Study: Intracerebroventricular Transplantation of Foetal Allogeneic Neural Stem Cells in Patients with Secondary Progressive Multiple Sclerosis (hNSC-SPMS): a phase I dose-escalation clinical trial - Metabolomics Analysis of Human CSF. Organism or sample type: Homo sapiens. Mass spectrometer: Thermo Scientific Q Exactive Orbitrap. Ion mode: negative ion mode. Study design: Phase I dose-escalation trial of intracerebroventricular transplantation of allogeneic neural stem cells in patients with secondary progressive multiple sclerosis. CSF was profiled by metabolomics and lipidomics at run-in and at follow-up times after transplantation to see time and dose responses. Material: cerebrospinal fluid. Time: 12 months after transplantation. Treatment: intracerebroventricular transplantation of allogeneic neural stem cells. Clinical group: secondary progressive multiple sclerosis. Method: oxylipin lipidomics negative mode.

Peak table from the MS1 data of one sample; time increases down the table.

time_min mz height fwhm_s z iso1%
6.11 214.062 2.5e4 9 - -
6.11 168.019 2.4e4 2 - -
6.11 258.125 2.1e4 4 - -
6.11 205.061 2.4e4 11 - -
6.11 132.032 2.3e4 3 - -
6.11 163.070 2.1e4 3 - -
6.12 128.012 2.3e4 5 - -
6.13 213.124 2.5e4 4 - -
6.13 226.098 2.2e4 7 - -
6.13 235.145 2.2e4 5 - -
6.13 120.008 2.1e4 2 - -
6.13 155.090 2.4e4 15 - -
6.13 141.055 2.3e4 5 - -
6.14 223.376 2.9e4 3 - -
6.14 224.093 2.0e4 9 - -
6.14 122.011 2.5e4 18 - -
6.14 267.135 2.4e4 5 - -
6.14 231.114 2.2e4 9 - -
6.15 256.130 2.6e4 6 - -
6.15 127.039 2.5e4 18 - -
6.15 226.119 2.4e4 8 - -
6.16 136.076 1.9e4 3 - -
6.16 205.061 2.9e4 16 - -
6.17 214.062 2.4e4 18 - -
6.17 174.041 2.2e4 3 - -
6.17 278.151 2.0e4 4 - -
6.17 271.120 1.9e4 5 - -
6.19 228.078 2.2e4 5 - -
6.20 115.014 2.1e4 3 - -
6.20 229.073 2.6e4 10 - -
6.20 189.085 2.0e4 6 - -
6.21 191.057 2.7e4 10 - -
6.21 202.073 2.0e4 7 - -
6.21 142.015 2.0e4 5 - -
6.22 225.160 2.6e4 14 - -
6.22 220.072 2.4e4 20 - -
6.22 202.108 2.4e4 19 - -
6.22 196.051 2.4e4 21 - -
6.22 145.059 2.1e4 3 - -
6.22 201.103 2.0e4 3 - -
6.22 200.046 2.7e4 41 - -
6.22 209.083 2.6e4 12 - -
6.23 196.072 2.6e4 5 - -
6.23 160.014 2.4e4 14 - -
6.23 171.043 2.3e4 9 - -
6.23 156.019 2.3e4 19 - -
6.23 214.108 2.2e4 4 - -
6.23 174.041 2.1e4 3 - -
6.25 228.078 2.2e4 3 - -
6.25 226.098 2.4e4 9 - -
6.27 226.144 2.2e4 4 - -
6.27 211.073 2.5e4 12 - -
6.28 155.090 2.9e4 4 - -
6.28 159.041 2.8e4 2 - -
6.28 235.145 2.3e4 5 - -
6.29 208.097 3.0e4 33 - -
6.29 258.125 2.1e4 6 - -
6.29 170.118 2.7e4 44 - -
6.29 511.234 2.6e4 28 - -
6.31 186.041 2.4e4 5 - -
6.31 136.076 2.2e4 3 - -
6.31 201.066 2.8e4 21 - -
6.31 202.073 2.2e4 6 - -
6.32 145.059 2.2e4 10 - -
6.32 248.104 2.2e4 6 - -
6.32 201.103 2.1e4 5 - -
6.32 212.104 2.1e4 2 - -
6.33 174.041 2.2e4 4 - -
6.33 119.043 2.7e4 10 - -
6.33 156.019 2.6e4 5 - -
6.33 229.073 2.3e4 4 - -
6.33 189.085 2.3e4 12 - -
6.33 132.032 2.3e4 15 - -
6.33 252.135 2.2e4 2 - -
6.33 166.069 2.1e4 7 - -
6.33 108.008 2.1e4 3 - -
6.33 153.030 2.0e4 4 - -
6.34 168.019 2.5e4 5 - -
6.34 215.082 2.3e4 3 - -
6.35 115.919 2.2e4 6 - -
6.35 136.076 2.0e4 5 - -
6.36 270.154 2.7e4 2 - -
6.36 159.019 2.4e4 8 - -
6.37 272.151 2.6e4 18 - -
6.37 224.129 2.8e4 35 - -
6.38 114.074 2.2e4 17 - -
6.38 160.039 2.0e4 6 - -
6.38 256.130 2.4e4 7 - -
6.38 209.083 2.1e4 3 - -
6.39 242.055 2.1e4 5 - -
6.40 226.119 2.5e4 22 - -
6.40 112.075 2.5e4 11 - -
6.40 258.125 2.3e4 2 - -
6.40 267.135 2.1e4 7 - -
6.41 263.140 2.3e4 3 - -
6.41 567.088 2.2e4 8 - -
6.42 134.011 2.7e4 27 - -
6.42 463.234 2.1e4 3 - -
6.42 171.043 2.5e4 4 - -
6.42 198.042 2.2e4 5 - -
6.43 190.087 2.1e4 9 - -
6.44 115.014 2.1e4 4 - -
6.44 214.109 2.1e4 3 - -
6.45 162.019 2.0e4 9 - -
6.46 166.069 2.3e4 5 - -
6.46 159.019 2.7e4 23 - -
6.46 278.151 2.2e4 5 - -
6.46 239.104 2.1e4 4 - -
6.47 272.151 2.6e4 9 - -
6.47 233.129 2.6e4 23 - -
6.47 248.104 2.1e4 9 - -
6.48 174.041 2.5e4 10 - -
6.49 262.120 2.5e4 4 - -
6.49 256.130 2.1e4 5 - -
6.50 196.072 2.7e4 2 - -
6.50 126.018 2.4e4 28 - -
6.50 242.055 2.1e4 4 - -
6.50 253.119 2.5e4 21 - -
6.50 172.038 2.1e4 2 - -
6.51 160.062 2.5e4 9 - -
6.51 127.039 2.2e4 6 - -
6.52 672.100 2.3e4 6 - -
6.52 202.073 2.1e4 4 - -
6.52 225.089 2.1e4 3 - -
6.52 114.074 2.1e4 8 - -
6.53 198.042 2.4e4 3 - -
6.53 122.011 2.2e4 5 - -
6.53 223.073 2.0e4 3 - -
6.53 145.059 3.1e4 16 - -
6.53 156.019 3.0e4 15 - -
6.53 228.078 2.7e4 21 - -
6.53 193.052 2.2e4 3 - -
6.53 159.040 2.1e4 4 - -
6.54 224.104 2.3e4 20 - -
6.55 270.154 2.2e4 3 - -
6.55 233.093 2.2e4 12 - -
6.55 258.136 2.3e4 14 - -
6.57 263.140 2.6e4 13 - -
6.57 211.073 2.4e4 15 - -
6.57 191.057 2.4e4 22 - -
6.57 142.015 2.1e4 5 - -
6.58 231.114 2.8e4 43 - -
6.58 122.011 2.5e4 5 - -
6.58 189.041 2.2e4 4 - -
6.58 113.023 2.0e4 5 - -
6.59 128.012 2.3e4 17 - -
6.59 202.073 2.1e4 4 - -
6.60 185.092 3.4e4 51 - -
6.61 136.076 2.2e4 9 - -
6.61 218.104 2.0e4 2 - -
6.61 169.039 2.3e4 6 - -
6.62 108.008 2.3e4 4 - -
6.62 187.941 1.9e4 4 - -
6.63 223.073 2.0e4 2 - -
6.63 160.070 2.8e4 34 - -
6.63 115.014 2.3e4 8 - -
6.65 100.932 2.9e4 8 - -
6.65 265.148 2.9e4 36 - -
6.65 189.085 2.7e4 6 - -
6.65 248.104 2.4e4 4 - -
6.65 204.097 2.3e4 4 - -
6.65 213.124 2.0e4 5 - -
6.65 159.041 2.8e4 5 - -
6.65 225.160 2.6e4 6 - -
6.65 287.151 2.2e4 3 - -
6.66 215.057 2.1e4 7 - -
6.67 265.156 3.1e4 43 - -
6.67 112.075 2.4e4 11 - -
6.69 120.008 2.7e4 5 - -
6.69 258.125 2.3e4 22 - -
6.69 411.158 2.3e4 4 - -
6.70 201.103 2.3e4 14 - -
6.70 171.043 2.0e4 3 - -
6.71 215.009 2.1e4 4 - -
6.72 220.072 2.9e4 11 - -
6.72 214.062 2.5e4 13 - -
6.72 248.104 2.4e4 15 - -
6.72 252.135 2.0e4 5 - -
6.73 142.015 2.1e4 4 - -
6.73 169.039 2.0e4 4 - -
6.73 245.140 2.0e4 2 - -
6.74 196.072 2.6e4 23 - -
6.74 127.039 2.5e4 5 - -
6.74 266.151 2.4e4 5 - -
6.74 211.098 2.0e4 4 - -
6.75 219.077 3.0e4 58 - -
6.75 209.083 2.6e4 20 - -
6.75 235.145 2.2e4 13 - -
6.75 117.008 2.2e4 7 - -
6.76 161.054 2.2e4 6 - -
6.76 278.151 2.0e4 8 - -
6.76 223.073 2.3e4 8 - -
6.77 126.018 2.5e4 3 - -
6.77 233.129 2.3e4 12 - -
6.77 108.008 2.3e4 8 - -
6.77 215.057 2.1e4 4 - -
6.78 112.075 2.9e4 3 - -
6.78 189.085 2.4e4 2 - -
6.78 511.234 2.3e4 16 - -
6.78 193.051 2.2e4 5 - -
